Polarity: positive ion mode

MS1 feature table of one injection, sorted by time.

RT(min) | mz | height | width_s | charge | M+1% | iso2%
9.86 | 112.958 | 1.4e1 | 13 | - | - | -
9.86 | 158.005 | 1.3e1 | 12 | - | - | -
9.87 | 111.985 | 1.8e1 | 3 | - | - | -
9.91 | 169.979 | 1.7e1 | 9 | - | - | -
9.91 | 130.008 | 1.2e1 | 5 | - | - | -
9.92 | 183.080 | 4.5e1 | 5 | - | - | -
9.93 | 186.959 | 4.2e1 | 8 | - | - | -
9.93 | 241.887 | 1.8e1 | 9 | - | - | -
9.93 | 182.990 | 1.5e1 | 5 | - | - | -
9.93 | 145.949 | 1.1e1 | 5 | - | - | -
9.94 | 111.520 | 2.3e1 | 6 | - | - | -
9.96 | 184.988 | 2.0e1 | 19 | - | - | -
9.96 | 140.992 | 1.3e1 | 4 | - | - | -
9.97 | 113.014 | 1.4e1 | 12 | - | - | -
9.99 | 128.953 | 4.3e1 | 40 | - | - | -
9.99 | 387.197 | 2.7e1 | 4 | - | - | -
10.00 | 387.189 | 4.4e1 | 4 | - | - | -
10.02 | 154.991 | 1.8e1 | 6 | - | - | -
10.03 | 186.960 | 4.7e1 | 5 | - | - | -
10.05 | 171.994 | 1.1e1 | 10 | - | - | -
10.08 | 111.983 | 2.0e1 | 14 | - | - | -
10.09 | 437.197 | 3.7e1 | 4 | - | - | -
10.09 | 154.987 | 1.8e1 | 9 | - | - | -
10.10 | 141.960 | 4.6e1 | 16 | - | - | -
10.10 | 437.190 | 2.8e1 | 4 | - | - | -
10.11 | 446.251 | 4.8e1 | 4 | - | - | -
10.11 | 158.003 | 1.4e1 | 3 | - | - | -
10.12 | 186.959 | 3.9e1 | 8 | - | - | -
10.18 | 141.962 | 5.1e1 | 5 | - | - | -
10.18 | 337.231 | 2.5e1 | 4 | - | - | -
10.22 | 140.997 | 1.4e1 | 6 | - | - | -
10.23 | 130.966 | 3.5e1 | 5 | - | - | -
10.23 | 184.989 | 2.1e1 | 4 | - | - | -
10.24 | 115.966 | 2.8e1 | 18 | - | - | -
10.26 | 258.892 | 1.1e1 | 4 | - | - | -
10.27 | 154.987 | 1.2e1 | 6 | - | - | -
10.27 | 112.517 | 1.3e1 | 18 | - | - | -
10.29 | 141.960 | 4.4e1 | 13 | - | - | -
10.30 | 130.968 | 4.0e1 | 9 | - | - | -
10.32 | 705.322 | 5.2e1 | 3 | 1 | 47 | -
10.32 | 704.328 | 4.2e1 | 2 | - | - | -
10.32 | 262.221 | 1.8e1 | 4 | - | - | -
10.33 | 677.373 | 4.1e1 | 4 | 1 | 50 | -
10.33 | 704.827 | 1.7e1 | 3 | - | - | -
10.33 | 366.650 | 1.6e1 | 3 | - | - | -
10.33 | 368.643 | 1.5e1 | 5 | - | - | -
10.33 | 575.256 | 1.3e1 | 3 | - | - | -
10.33 | 568.228 | 1.2e1 | 4 | - | - | -
10.33 | 779.291 | 1.1e1 | 4 | - | - | -
10.33 | 186.960 | 4.1e1 | 6 | - | - | -
10.33 | 368.152 | 3.4e1 | 5 | - | - | -
10.34 | 696.391 | 2.0e1 | 4 | - | - | -
10.37 | 111.519 | 2.2e1 | 23 | - | - | -
10.37 | 171.992 | 1.2e1 | 4 | - | - | -
10.38 | 111.981 | 1.3e1 | 4 | - | - | -
10.38 | 111.986 | 1.4e1 | 4 | - | - | -
10.41 | 154.990 | 1.7e1 | 15 | - | - | -
10.43 | 113.013 | 1.4e1 | 13 | - | - | -
10.44 | 141.964 | 4.6e1 | 7 | - | - | -
10.44 | 159.962 | 1.1e1 | 4 | - | - | -
10.45 | 139.990 | 3.6e1 | 19 | - | - | -
10.49 | 540.302 | 4.0e1 | 4 | - | - | -
10.49 | 128.953 | 3.9e1 | 12 | - | - | -
10.49 | 452.243 | 3.1e1 | 3 | - | - | -
10.49 | 169.974 | 1.1e1 | 5 | - | - | -
10.49 | 618.236 | 1.1e1 | 4 | - | - | -
10.51 | 492.277 | 4.2e1 | 5 | - | - | -
10.51 | 158.003 | 1.4e1 | 8 | - | - | -
10.52 | 143.962 | 1.9e1 | 11 | - | - | -
10.54 | 145.930 | 1.1e1 | 3 | - | - | -
10.55 | 111.518 | 2.1e1 | 8 | - | - | -
10.56 | 186.964 | 3.6e1 | 9 | - | - | -
10.57 | 111.982 | 1.7e1 | 8 | - | - | -
10.57 | 113.016 | 1.6e1 | 9 | - | - | -
10.59 | 659.365 | 4.9e1 | 4 | 1 | 48 | -
10.59 | 515.319 | 4.6e1 | 4 | - | - | -
10.59 | 366.148 | 3.6e1 | 3 | - | - | -
10.59 | 733.300 | 3.1e1 | 3 | - | - | -
10.59 | 569.242 | 3.0e1 | 5 | - | - | -
10.59 | 309.207 | 2.6e1 | 4 | - | - | -
10.60 | 368.147 | 5.4e1 | 3 | - | - | -
10.60 | 673.288 | 3.8e1 | 3 | - | - | -
10.60 | 285.118 | 1.6e1 | 4 | - | - | -
10.60 | 1044.509 | 1.4e1 | 3 | - | - | -
10.60 | 1370.739 | 1.1e1 | 3 | - | - | -
10.60 | 275.203 | 3.0e1 | 5 | - | - | -
10.60 | 315.197 | 2.1e1 | 3 | - | - | -
10.60 | 286.122 | 1.8e1 | 4 | - | - | -
10.60 | 358.154 | 1.7e1 | 3 | 2 | 47 | -
10.60 | 263.240 | 1.1e1 | 4 | - | - | -
10.62 | 139.989 | 2.8e1 | 4 | - | - | -
10.63 | 293.214 | 5.3e1 | 6 | - | - | -
10.63 | 595.285 | 4.7e1 | 5 | - | - | -
10.63 | 169.976 | 1.3e1 | 6 | - | - | -
10.64 | 130.969 | 3.3e1 | 26 | - | - | -
10.64 | 577.282 | 3.0e1 | 4 | - | - | -
10.64 | 111.522 | 1.8e1 | 5 | - | - | -
10.64 | 117.964 | 1.4e1 | 4 | - | - | -
10.64 | 145.955 | 1.1e1 | 4 | - | - | -
10.65 | 468.312 | 3.8e1 | 3 | - | - | -
